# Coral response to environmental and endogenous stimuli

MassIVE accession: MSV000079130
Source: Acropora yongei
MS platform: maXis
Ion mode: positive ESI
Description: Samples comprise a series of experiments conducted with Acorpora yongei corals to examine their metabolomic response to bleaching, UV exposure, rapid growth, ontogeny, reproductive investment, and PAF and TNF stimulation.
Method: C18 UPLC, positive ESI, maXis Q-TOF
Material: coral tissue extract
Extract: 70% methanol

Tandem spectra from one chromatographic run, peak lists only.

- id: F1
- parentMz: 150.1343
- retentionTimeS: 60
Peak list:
[105.941,5]; [107.087,8]; [116.931,10]; [119.069,6]; [120.079,12]; [134.096,47];
[134.944,8]; [135.103,100]; [136.103,12]; [137.109,5]

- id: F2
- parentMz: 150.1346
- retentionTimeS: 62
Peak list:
[88.966,13]; [91.049,14]; [93.069,12]; [94.070,13]; [96.998,15]; [104.010,13];
[106.066,14]; [120.081,10]; [121.092,13]; [133.009,11]; [134.097,37]; [134.941,10];
[135.103,100]; [136.109,25]; [137.109,15]; [148.109,13]

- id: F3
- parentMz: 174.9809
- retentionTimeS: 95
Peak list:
[97.959,16]; [104.008,12]; [113.849,11]; [115.965,15]; [120.940,24]; [122.946,11];
[125.932,17]; [134.941,12]; [136.004,11]; [138.949,100]; [140.957,45]; [155.181,11];
[156.961,27]; [158.971,10]; [163.934,10]; [168.972,13]; [169.953,10]; [170.959,10]

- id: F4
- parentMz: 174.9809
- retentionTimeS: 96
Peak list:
[88.953,16]; [90.903,13]; [116.932,15]; [118.917,14]; [122.945,37]; [124.972,16];
[125.952,12]; [133.008,12]; [134.942,10]; [138.953,64]; [139.957,12]; [140.954,10];
[142.987,14]; [156.962,100]; [158.922,10]; [158.940,11]; [158.969,27]; [168.961,10]

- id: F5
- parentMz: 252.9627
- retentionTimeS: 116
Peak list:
[97.996,22]; [112.053,17]; [115.963,18]; [117.997,18]; [134.943,20]; [156.969,21];
[167.912,18]; [172.911,23]; [177.911,16]; [184.942,16]; [192.954,20]; [198.921,33];
[199.924,16]; [200.923,100]; [216.935,16]; [218.933,30]; [234.944,52]; [235.949,15]

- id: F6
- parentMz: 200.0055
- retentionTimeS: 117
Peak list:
[101.947,18]; [114.958,16]; [122.947,32]; [123.944,15]; [129.973,24]; [134.944,36];
[138.952,38]; [140.959,100]; [141.962,17]; [150.975,15]; [152.952,19]; [156.961,39];
[158.969,21]; [162.992,17]; [170.926,27]; [174.974,29]; [176.981,27]; [194.905,19]

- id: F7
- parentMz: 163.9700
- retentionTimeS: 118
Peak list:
[97.955,33]; [98.960,8]; [101.952,12]; [104.014,15]; [106.964,100]; [115.969,57];
[116.930,22]; [118.936,36]; [118.967,12]; [122.015,16]; [124.947,29]; [124.975,59];
[133.980,20]; [134.945,38]; [134.980,21]; [136.876,14]; [142.984,40]; [146.095,18]

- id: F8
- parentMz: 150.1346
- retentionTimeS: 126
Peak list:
[89.954,10]; [91.051,10]; [93.056,12]; [116.931,15]; [120.081,28]; [122.098,12];
[123.088,10]; [134.096,73]; [134.943,11]; [135.103,100]; [136.107,14]; [143.059,15]

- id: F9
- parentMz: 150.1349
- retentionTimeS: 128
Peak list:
[120.083,31]; [134.095,39]; [135.104,100]; [136.105,14]; [148.113,7]

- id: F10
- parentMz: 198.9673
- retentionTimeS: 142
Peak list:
[102.953,14]; [116.929,48]; [122.945,34]; [126.044,15]; [131.975,15]; [134.943,25];
[138.952,34]; [140.958,52]; [152.956,25]; [154.873,12]; [156.964,100]; [158.970,41];
[170.964,13]; [174.970,47]; [176.976,21]; [177.974,13]; [178.982,15]; [192.989,14]

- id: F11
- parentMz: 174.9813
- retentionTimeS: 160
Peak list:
[101.950,13]; [113.003,14]; [120.947,26]; [122.949,57]; [128.916,15]; [129.973,13];
[134.942,13]; [136.969,17]; [138.934,17]; [138.951,100]; [140.960,30]; [147.025,16];
[150.952,27]; [152.955,14]; [156.963,66]; [157.955,13]; [158.970,57]; [168.968,14]

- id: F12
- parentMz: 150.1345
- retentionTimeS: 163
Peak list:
[91.054,14]; [93.058,5]; [93.071,7]; [94.068,8]; [106.061,9]; [107.070,6];
[115.060,9]; [116.931,14]; [120.079,13]; [121.087,7]; [122.096,8]; [132.080,6];
[133.981,9]; [134.096,79]; [134.941,7]; [135.103,100]; [135.131,7]; [136.106,6]

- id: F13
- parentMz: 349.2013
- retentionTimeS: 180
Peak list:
[119.050,67]; [185.914,79]; [190.897,75]; [191.087,67]; [200.006,69]; [222.957,71];
[230.007,67]; [239.083,86]; [241.975,65]; [245.879,67]; [250.863,75]; [258.940,75];
[272.989,65]; [284.881,72]; [300.895,100]; [312.905,89]; [314.167,74]; [324.867,92]

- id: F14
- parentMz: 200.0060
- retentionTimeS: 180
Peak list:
[96.960,14]; [101.951,27]; [109.064,18]; [116.934,16]; [119.960,17]; [122.948,24];
[135.941,16]; [138.951,17]; [140.958,100]; [141.963,15]; [156.956,19]; [157.956,17];
[158.969,25]; [159.969,19]; [169.922,16]; [173.935,15]; [174.969,24]; [176.976,27]

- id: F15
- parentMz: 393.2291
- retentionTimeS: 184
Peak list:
[120.081,78]; [149.021,75]; [157.018,75]; [174.974,88]; [200.155,80]; [201.930,75];
[213.043,72]; [242.924,93]; [260.923,88]; [277.888,100]; [284.872,86]; [301.866,74];
[309.990,99]; [314.898,75]; [332.883,74]; [355.889,72]; [375.191,74]; [382.936,87]

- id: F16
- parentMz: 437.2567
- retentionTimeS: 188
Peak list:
[185.090,69]; [196.065,72]; [234.892,68]; [237.106,73]; [248.157,86]; [249.912,80];
[252.866,100]; [279.160,77]; [314.940,77]; [319.377,85]; [323.867,69]; [356.832,76];
[361.380,68]; [367.413,76]; [379.698,70]; [381.041,66]; [399.356,73]; [427.335,76]

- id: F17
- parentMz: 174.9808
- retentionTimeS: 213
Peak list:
[106.991,13]; [107.978,19]; [120.951,26]; [122.004,11]; [122.949,21]; [124.974,17];
[138.951,100]; [139.949,11]; [140.959,33]; [148.953,14]; [152.957,30]; [156.965,62];
[157.964,17]; [158.082,10]; [158.969,23]; [168.971,10]; [169.929,15]; [172.968,11]

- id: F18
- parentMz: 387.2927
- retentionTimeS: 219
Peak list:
[143.042,8]; [152.999,9]; [161.130,12]; [178.120,10]; [180.128,8]; [196.126,8];
[205.131,100]; [206.130,23]; [221.936,13]; [233.075,8]; [261.991,10]; [271.016,9];
[272.890,9]; [278.913,12]; [298.153,11]; [310.905,10]; [346.172,12]; [349.881,8]

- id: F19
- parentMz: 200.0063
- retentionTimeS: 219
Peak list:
[96.937,21]; [101.949,22]; [120.956,16]; [122.949,30]; [131.980,18]; [134.938,21];
[138.959,22]; [138.964,21]; [140.961,100]; [145.984,16]; [150.958,33]; [156.976,16];
[158.967,47]; [160.967,18]; [174.975,58]; [176.979,39]; [194.988,22]; [196.905,16]

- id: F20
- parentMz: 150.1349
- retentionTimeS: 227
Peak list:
[92.050,5]; [94.066,7]; [104.047,5]; [106.066,12]; [107.074,12]; [108.079,6];
[111.014,5]; [116.928,10]; [118.064,6]; [119.076,7]; [120.080,31]; [120.957,7];
[122.017,5]; [122.094,6]; [134.097,80]; [135.103,100]; [136.106,6]; [137.109,6]

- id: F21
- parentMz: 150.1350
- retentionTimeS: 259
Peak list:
[118.064,5]; [120.079,24]; [121.088,6]; [134.095,39]; [135.104,100]; [136.106,10]

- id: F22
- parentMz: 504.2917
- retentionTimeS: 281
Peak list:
[124.121,47]; [158.962,47]; [179.109,51]; [209.079,48]; [213.109,46]; [273.143,45];
[307.109,46]; [317.164,42]; [342.173,45]; [355.108,59]; [357.151,45]; [368.963,48];
[393.222,46]; [440.710,44]; [443.274,47]; [483.519,45]; [486.244,100]; [487.251,78]

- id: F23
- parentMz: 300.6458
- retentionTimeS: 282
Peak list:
[105.074,47]; [131.087,60]; [145.055,50]; [154.084,48]; [159.034,55]; [177.025,51];
[194.909,54]; [197.108,55]; [204.119,50]; [214.944,57]; [232.121,52]; [235.118,100];
[244.132,98]; [253.136,62]; [253.198,52]; [271.013,50]; [290.196,49]; [298.906,54]

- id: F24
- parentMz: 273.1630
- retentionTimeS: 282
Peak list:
[105.071,39]; [172.999,45]; [174.066,36]; [195.113,36]; [198.090,44]; [210.095,40];
[211.983,36]; [214.916,66]; [216.127,43]; [223.147,43]; [226.127,41]; [227.148,38];
[231.144,69]; [232.115,37]; [235.123,60]; [240.177,36]; [244.130,100]; [253.135,71]

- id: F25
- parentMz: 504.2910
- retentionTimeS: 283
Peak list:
[109.062,71]; [155.037,62]; [168.996,60]; [191.067,72]; [197.875,62]; [233.147,70];
[266.241,72]; [310.845,82]; [321.129,61]; [330.874,61]; [374.858,55]; [391.346,63];
[418.047,76]; [432.497,61]; [449.181,77]; [459.208,57]; [466.203,57]; [502.460,100]

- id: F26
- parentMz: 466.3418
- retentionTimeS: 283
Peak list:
[119.086,21]; [131.087,17]; [135.117,24]; [147.116,38]; [158.082,32]; [161.133,19];
[199.150,19]; [209.134,48]; [213.162,42]; [227.143,27]; [227.179,30]; [241.196,18];
[319.242,63]; [337.251,98]; [338.257,32]; [339.264,19]; [412.285,100]; [413.288,44]

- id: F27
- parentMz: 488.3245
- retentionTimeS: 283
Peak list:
[109.066,55]; [139.075,57]; [163.037,64]; [181.078,57]; [193.020,63]; [277.125,70];
[280.941,58]; [312.915,70]; [338.256,60]; [346.883,57]; [355.003,55]; [402.891,57];
[413.265,100]; [427.154,67]; [432.129,60]; [470.288,86]; [471.331,55]; [474.273,68]

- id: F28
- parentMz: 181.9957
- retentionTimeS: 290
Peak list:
[97.988,17]; [101.948,100]; [106.961,19]; [109.964,17]; [114.976,16]; [121.931,16];
[122.952,16]; [128.983,17]; [133.978,19]; [134.939,16]; [138.962,14]; [154.950,18];
[158.970,19]; [167.046,20]; [167.916,15]; [171.025,12]; [174.979,14]; [176.985,17]

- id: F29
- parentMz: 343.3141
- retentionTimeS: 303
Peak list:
[101.949,14]; [109.097,28]; [111.041,15]; [129.092,16]; [133.097,13]; [157.018,12];
[161.124,13]; [169.017,13]; [172.026,19]; [204.113,14]; [213.077,15]; [215.911,12];
[230.931,17]; [235.062,13]; [240.234,100]; [247.210,15]; [318.197,14]; [338.900,15]

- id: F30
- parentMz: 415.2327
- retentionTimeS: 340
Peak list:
[91.057,5]; [101.945,5]; [104.061,10]; [107.103,6]; [117.053,5]; [117.071,5];
[119.085,100]; [120.088,10]; [129.055,9]; [135.081,11]; [154.005,6]; [206.202,5];
[235.050,6]; [286.964,5]; [308.823,6]; [326.356,6]; [341.389,6]; [391.850,6]

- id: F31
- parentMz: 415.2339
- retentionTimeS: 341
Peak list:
[104.062,13]; [117.066,19]; [118.078,13]; [119.085,100]; [129.054,17]; [133.065,15];
[134.072,12]; [135.081,28]; [138.103,16]; [143.094,14]; [149.061,16]; [173.054,14];
[240.022,12]; [241.079,14]; [268.059,14]; [322.892,14]; [331.851,17]; [366.870,18]

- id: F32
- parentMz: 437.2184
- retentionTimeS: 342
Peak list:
[125.020,89]; [137.092,83]; [153.029,100]; [167.074,87]; [181.008,93]; [186.020,76];
[195.984,77]; [198.898,87]; [207.141,87]; [210.024,99]; [253.112,82]; [261.064,73];
[277.211,76]; [279.113,92]; [294.869,84]; [317.211,79]; [369.211,79]; [380.365,84]

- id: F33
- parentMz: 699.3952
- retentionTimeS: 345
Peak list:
[119.086,74]; [124.125,58]; [135.074,64]; [135.111,67]; [163.111,63]; [202.167,63];
[203.175,72]; [214.101,93]; [241.189,59]; [285.212,77]; [286.222,76]; [358.682,100];
[367.293,59]; [390.192,66]; [484.306,59]; [516.846,66]; [538.298,60]; [669.291,81]

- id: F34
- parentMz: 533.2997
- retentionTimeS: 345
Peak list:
[123.083,61]; [137.092,62]; [171.096,78]; [230.148,66]; [235.129,73]; [263.090,70];
[291.159,100]; [317.114,60]; [328.099,66]; [333.168,60]; [335.202,66]; [392.803,62];
[403.781,62]; [407.203,61]; [414.883,66]; [431.123,69]; [432.314,70]; [514.284,70]

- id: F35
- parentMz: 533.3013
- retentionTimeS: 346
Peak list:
[115.027,83]; [137.064,76]; [185.040,75]; [195.115,97]; [257.071,82]; [268.172,79];
[309.221,68]; [323.121,68]; [333.228,68]; [344.894,64]; [353.162,66]; [386.317,72];
[388.844,64]; [416.825,78]; [419.833,89]; [485.063,68]; [515.259,75]; [531.439,100]

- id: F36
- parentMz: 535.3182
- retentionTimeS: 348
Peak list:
[123.038,23]; [123.941,24]; [167.097,28]; [186.049,28]; [205.117,25]; [221.158,25];
[253.095,38]; [284.886,25]; [285.179,32]; [342.882,25]; [354.859,23]; [371.201,24];
[376.465,22]; [385.161,24]; [385.856,35]; [413.889,23]; [523.673,24]; [533.268,100]

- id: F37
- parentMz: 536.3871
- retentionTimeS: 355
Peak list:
[104.106,100]; [125.017,18]; [131.089,19]; [132.104,40]; [153.001,22]; [203.098,17];
[209.078,21]; [279.188,19]; [305.993,21]; [311.163,16]; [312.126,18]; [312.974,25];
[337.187,17]; [357.902,19]; [386.850,17]; [407.195,16]; [414.897,15]; [464.351,17]

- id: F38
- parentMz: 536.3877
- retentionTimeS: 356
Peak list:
[97.064,15]; [104.107,100]; [126.025,17]; [132.102,54]; [169.123,15]; [185.092,15];
[223.119,15]; [249.150,17]; [252.143,18]; [281.137,19]; [337.110,14]; [357.349,16];
[374.298,15]; [396.928,19]; [412.878,17]; [487.249,15]; [518.780,15]; [522.290,15]

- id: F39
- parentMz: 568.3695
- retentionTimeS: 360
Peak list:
[104.074,10]; [163.072,13]; [175.033,12]; [181.084,12]; [184.073,100]; [185.096,11];
[190.135,10]; [195.107,22]; [231.097,10]; [231.127,12]; [278.178,13]; [311.950,11];
[386.071,10]; [406.862,14]; [434.941,10]; [493.259,12]; [498.031,16]; [508.348,12]

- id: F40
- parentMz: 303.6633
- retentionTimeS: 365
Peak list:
[98.977,36]; [124.998,28]; [135.109,30]; [162.948,28]; [171.025,24]; [180.959,24];
[184.076,27]; [191.061,26]; [192.950,28]; [203.099,25]; [210.087,26]; [212.236,100];
[213.109,29]; [213.240,30]; [240.114,34]; [254.993,30]; [267.905,33]; [296.059,26]

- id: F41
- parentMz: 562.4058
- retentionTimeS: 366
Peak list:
[104.107,100]; [105.108,20]; [106.110,20]; [121.104,20]; [124.047,21]; [132.101,48];
[133.109,24]; [165.094,24]; [178.103,26]; [254.999,20]; [277.154,20]; [332.890,20];
[402.939,26]; [434.851,20]; [459.203,22]; [472.839,24]; [472.939,25]; [518.387,22]

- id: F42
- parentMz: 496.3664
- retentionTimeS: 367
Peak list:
[124.998,9]; [132.992,8]; [184.072,100]; [207.098,8]; [216.924,8]; [226.944,8];
[231.991,10]; [257.197,9]; [258.098,8]; [265.180,9]; [295.116,10]; [295.181,9];
[361.872,10]; [363.395,12]; [391.039,8]; [406.835,8]; [493.310,10]; [494.309,11]

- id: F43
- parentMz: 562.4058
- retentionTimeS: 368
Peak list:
[104.108,55]; [133.104,55]; [155.079,100]; [173.133,55]; [211.130,69]; [229.144,82];
[251.096,86]; [292.870,75]; [293.167,73]; [323.068,55]; [349.233,61]; [373.172,65];
[375.251,67]; [433.843,74]; [450.811,60]; [454.783,64]; [480.967,56]; [503.294,86]

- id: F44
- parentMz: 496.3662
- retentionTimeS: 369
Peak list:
[123.042,20]; [151.148,18]; [178.098,19]; [184.072,100]; [186.074,17]; [197.133,21];
[217.114,16]; [221.150,21]; [238.922,17]; [289.074,17]; [294.934,16]; [305.183,16];
[337.209,18]; [344.880,21]; [375.867,19]; [413.185,16]; [421.275,16]; [464.888,16]

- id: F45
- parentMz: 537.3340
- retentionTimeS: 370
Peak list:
[193.116,66]; [194.924,82]; [239.123,80]; [261.179,89]; [264.969,68]; [277.217,83];
[293.057,70]; [293.119,66]; [335.199,87]; [335.254,72]; [351.214,68]; [378.949,100];
[394.865,72]; [439.048,76]; [471.792,72]; [479.370,80]; [534.343,70]; [535.333,70]

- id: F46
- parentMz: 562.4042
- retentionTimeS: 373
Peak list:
[104.107,100]; [120.985,30]; [127.080,35]; [132.100,95]; [133.102,34]; [133.120,31];
[184.092,29]; [213.037,29]; [213.112,31]; [245.152,32]; [311.016,34]; [335.221,30];
[342.191,30]; [352.210,31]; [371.164,39]; [379.174,30]; [470.021,31]; [560.375,27]

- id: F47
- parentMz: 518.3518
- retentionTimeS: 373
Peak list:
[104.106,34]; [146.983,39]; [175.115,18]; [233.153,17]; [239.129,16]; [255.069,18];
[305.204,16]; [313.271,29]; [314.277,16]; [322.156,18]; [327.331,17]; [335.184,20];
[335.263,17]; [361.776,17]; [368.893,16]; [459.246,100]; [460.248,29]; [461.244,19]

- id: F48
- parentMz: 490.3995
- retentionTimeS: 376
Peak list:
[104.106,100]; [105.102,13]; [110.110,13]; [132.102,17]; [165.153,12]; [205.117,12];
[227.096,12]; [234.132,16]; [244.918,13]; [263.167,15]; [314.285,21]; [325.217,13];
[333.128,13]; [342.809,15]; [356.984,12]; [358.362,13]; [433.290,15]; [483.259,15]

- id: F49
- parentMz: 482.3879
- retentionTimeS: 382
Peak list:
[104.107,100]; [125.000,16]; [162.946,18]; [166.062,16]; [184.071,67]; [197.072,14];
[202.116,20]; [212.926,16]; [231.212,22]; [324.185,18]; [328.770,15]; [342.198,18];
[352.169,14]; [358.385,15]; [387.144,16]; [388.143,15]; [395.854,14]; [480.438,15]

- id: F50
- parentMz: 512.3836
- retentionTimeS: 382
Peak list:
[123.041,14]; [125.102,19]; [189.121,18]; [219.104,14]; [221.117,14]; [235.135,14];
[284.944,13]; [328.207,15]; [337.144,14]; [349.254,16]; [371.896,21]; [376.261,15];
[381.032,14]; [385.157,15]; [446.662,14]; [450.155,16]; [453.282,100]; [454.283,38]

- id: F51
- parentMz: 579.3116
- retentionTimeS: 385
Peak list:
[197.080,22]; [230.989,24]; [237.099,17]; [241.999,16]; [243.922,15]; [249.013,18];
[281.137,15]; [315.946,22]; [335.180,21]; [353.263,100]; [354.270,22]; [359.229,17];
[362.230,15]; [368.859,20]; [433.117,16]; [446.842,16]; [577.319,15]; [577.386,18]

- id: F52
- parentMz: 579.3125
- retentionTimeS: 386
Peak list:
[107.965,15]; [132.983,18]; [177.030,19]; [179.109,16]; [220.925,15]; [237.145,17];
[308.121,15]; [308.904,17]; [335.243,17]; [342.051,21]; [353.267,100]; [353.995,17];
[354.276,21]; [362.890,17]; [389.250,17]; [407.196,15]; [519.298,15]; [564.519,19]

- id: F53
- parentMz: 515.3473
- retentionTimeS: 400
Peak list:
[95.084,64]; [141.127,55]; [180.067,67]; [210.922,51]; [226.947,67]; [247.132,62];
[263.113,50]; [281.879,66]; [296.197,51]; [311.154,49]; [315.162,100]; [349.207,73];
[367.123,55]; [368.867,61]; [376.926,67]; [395.218,50]; [404.807,52]; [433.263,66]

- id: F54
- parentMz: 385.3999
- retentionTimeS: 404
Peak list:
[97.064,6]; [97.101,6]; [123.114,5]; [135.130,7]; [137.059,5]; [201.042,7];
[214.142,6]; [251.092,6]; [267.271,6]; [271.055,6]; [278.906,5]; [297.273,6];
[313.161,5]; [324.325,100]; [325.332,21]; [326.332,8]; [342.146,6]; [383.269,12]

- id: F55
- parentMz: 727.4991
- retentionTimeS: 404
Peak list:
[107.965,67]; [111.081,60]; [263.155,67]; [284.894,64]; [295.105,63]; [355.869,49];
[389.156,53]; [477.863,90]; [482.241,51]; [508.852,73]; [510.892,64]; [514.185,64];
[522.868,49]; [530.835,100]; [536.896,49]; [617.666,52]; [709.454,52]; [725.374,64]

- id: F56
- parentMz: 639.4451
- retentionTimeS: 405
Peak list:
[274.156,62]; [275.153,54]; [311.143,64]; [365.210,100]; [372.164,59]; [393.813,66];
[398.857,71]; [415.214,68]; [450.788,62]; [465.832,75]; [514.749,51]; [553.301,55];
[567.221,74]; [569.099,72]; [577.749,63]; [583.331,54]; [636.254,70]; [636.880,57]

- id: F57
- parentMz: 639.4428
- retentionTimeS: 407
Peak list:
[107.969,70]; [138.058,72]; [163.111,63]; [199.144,73]; [205.120,85]; [233.077,61];
[235.157,60]; [327.158,60]; [336.121,61]; [342.872,66]; [380.209,85]; [397.261,61];
[438.864,63]; [476.220,60]; [501.114,76]; [509.327,60]; [570.211,100]; [614.939,98]

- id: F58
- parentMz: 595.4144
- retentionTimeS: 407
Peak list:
[209.078,66]; [210.078,73]; [218.909,64]; [222.101,65]; [237.126,84]; [290.144,59];
[320.148,61]; [332.856,66]; [370.221,72]; [409.214,72]; [442.273,100]; [457.805,90];
[461.837,65]; [535.098,92]; [536.895,62]; [537.204,66]; [537.241,65]; [593.435,58]

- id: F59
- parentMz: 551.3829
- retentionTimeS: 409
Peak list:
[159.119,34]; [167.069,50]; [169.053,36]; [177.080,37]; [187.142,43]; [205.106,37];
[267.105,44]; [270.317,100]; [279.152,44]; [307.223,43]; [366.165,36]; [371.171,44];
[407.264,41]; [431.086,35]; [433.291,50]; [495.158,42]; [508.138,40]; [548.332,37]

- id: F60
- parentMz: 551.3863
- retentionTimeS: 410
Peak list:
[123.038,55]; [181.090,52]; [189.088,60]; [195.098,57]; [265.098,53]; [266.159,52];
[270.319,100]; [327.878,55]; [342.315,62]; [351.896,55]; [356.841,62]; [410.822,57];
[417.297,59]; [451.283,67]; [462.791,51]; [466.253,55]; [469.891,59]; [475.364,52]

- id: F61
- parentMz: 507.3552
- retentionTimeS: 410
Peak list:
[107.971,76]; [135.081,77]; [136.089,83]; [142.060,73]; [177.085,89]; [231.009,74];
[262.048,83]; [265.182,79]; [270.307,100]; [322.910,97]; [349.902,84]; [352.172,76];
[368.832,83]; [437.252,77]; [443.349,80]; [489.281,93]; [505.320,91]; [505.373,70]

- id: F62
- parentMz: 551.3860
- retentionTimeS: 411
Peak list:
[152.043,56]; [162.938,67]; [164.080,57]; [175.067,78]; [200.957,61]; [221.117,68];
[270.314,76]; [271.310,61]; [281.214,57]; [323.143,100]; [338.852,72]; [341.153,60];
[345.294,77]; [405.226,82]; [405.290,57]; [424.852,71]; [489.316,66]; [523.291,72]

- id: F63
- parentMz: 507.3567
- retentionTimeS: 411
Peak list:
[95.026,89]; [109.106,97]; [123.041,88]; [127.111,69]; [171.064,78]; [172.876,84];
[181.083,83]; [236.927,70]; [261.144,70]; [281.170,67]; [290.853,98]; [291.152,100];
[298.062,77]; [309.106,72]; [400.835,84]; [420.274,70]; [463.271,92]; [503.170,69]

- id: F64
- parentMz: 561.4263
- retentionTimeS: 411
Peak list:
[135.049,77]; [181.083,78]; [220.930,83]; [220.966,86]; [237.111,100]; [249.097,89];
[254.154,69]; [262.874,75]; [274.078,78]; [280.914,72]; [339.340,94]; [348.875,69];
[375.250,77]; [431.247,69]; [481.206,78]; [489.215,84]; [501.359,70]; [520.109,84]

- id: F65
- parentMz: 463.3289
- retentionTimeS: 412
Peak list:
[172.959,70]; [193.077,60]; [215.084,60]; [240.917,61]; [249.182,74]; [273.120,54];
[277.101,68]; [279.155,60]; [298.940,68]; [344.865,87]; [351.303,74]; [352.868,59];
[354.399,66]; [359.316,55]; [405.287,100]; [407.212,54]; [419.333,66]; [449.261,59]

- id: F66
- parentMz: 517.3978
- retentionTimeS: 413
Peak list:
[123.080,85]; [136.936,76]; [158.961,92]; [223.102,71]; [264.959,88]; [319.227,71];
[333.067,79]; [337.242,82]; [344.278,74]; [345.856,95]; [347.257,95]; [392.859,74];
[415.312,74]; [424.443,83]; [430.268,86]; [459.322,74]; [474.268,73]; [475.309,100]

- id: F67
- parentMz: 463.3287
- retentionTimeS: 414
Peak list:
[135.056,56]; [139.105,61]; [156.089,87]; [209.113,57]; [238.117,79]; [257.040,70];
[294.313,99]; [306.174,100]; [326.859,68]; [337.172,88]; [351.169,75]; [364.347,64];
[369.960,97]; [377.211,56]; [383.148,63]; [401.157,60]; [419.179,98]; [441.260,77]

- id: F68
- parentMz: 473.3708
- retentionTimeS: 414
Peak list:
[133.051,75]; [155.111,79]; [213.170,81]; [222.941,79]; [242.941,84]; [292.895,71];
[331.152,98]; [331.898,68]; [332.224,93]; [356.860,69]; [367.163,93]; [387.325,71];
[388.331,88]; [403.277,72]; [430.974,91]; [433.270,87]; [453.289,75]; [455.325,100]

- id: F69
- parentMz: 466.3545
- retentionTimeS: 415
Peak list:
[135.003,9]; [142.024,10]; [155.054,13]; [198.055,10]; [203.070,13]; [209.073,11];
[242.957,13]; [253.137,11]; [294.314,100]; [295.315,36]; [311.090,10]; [312.324,37];
[313.325,18]; [341.863,13]; [372.242,9]; [383.160,12]; [446.327,11]; [464.306,14]

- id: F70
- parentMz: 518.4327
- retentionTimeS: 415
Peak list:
[104.106,90]; [132.101,100]; [133.102,43]; [165.166,50]; [175.107,46]; [237.108,51];
[248.943,53]; [307.845,46]; [347.186,56]; [347.858,67]; [361.273,41]; [362.844,44];
[376.207,51]; [389.340,54]; [415.831,56]; [463.310,44]; [485.345,43]; [493.264,43]

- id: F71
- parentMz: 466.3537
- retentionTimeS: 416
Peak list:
[95.086,20]; [111.039,21]; [113.117,18]; [235.126,18]; [247.194,22]; [281.141,19];
[294.060,24]; [294.315,100]; [295.319,47]; [296.325,35]; [303.981,20]; [312.173,18];
[312.326,17]; [325.211,21]; [408.185,22]; [463.310,31]; [464.312,27]; [464.378,21]

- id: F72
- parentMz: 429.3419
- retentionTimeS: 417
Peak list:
[158.959,43]; [163.149,61]; [191.070,53]; [211.031,46]; [221.041,69]; [229.008,52];
[235.160,45]; [244.019,54]; [287.132,53]; [292.901,54]; [294.900,55]; [311.298,72];
[312.294,100]; [321.200,71]; [356.895,43]; [364.861,45]; [384.834,47]; [413.275,73]

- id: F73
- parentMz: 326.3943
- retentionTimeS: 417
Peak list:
[93.074,75]; [109.102,48]; [125.091,66]; [140.919,34]; [186.219,100]; [187.227,68];
[226.905,40]; [232.943,55]; [240.967,40]; [262.922,59]; [280.940,43]; [308.963,46]

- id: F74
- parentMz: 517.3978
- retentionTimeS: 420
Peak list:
[123.041,88]; [225.098,72]; [226.123,100]; [239.119,68]; [245.002,89]; [261.150,69];
[279.162,78]; [299.921,80]; [305.165,71]; [325.171,97]; [354.163,68]; [364.872,83];
[376.914,77]; [415.957,92]; [416.266,68]; [423.840,69]; [447.301,85]; [459.339,77]
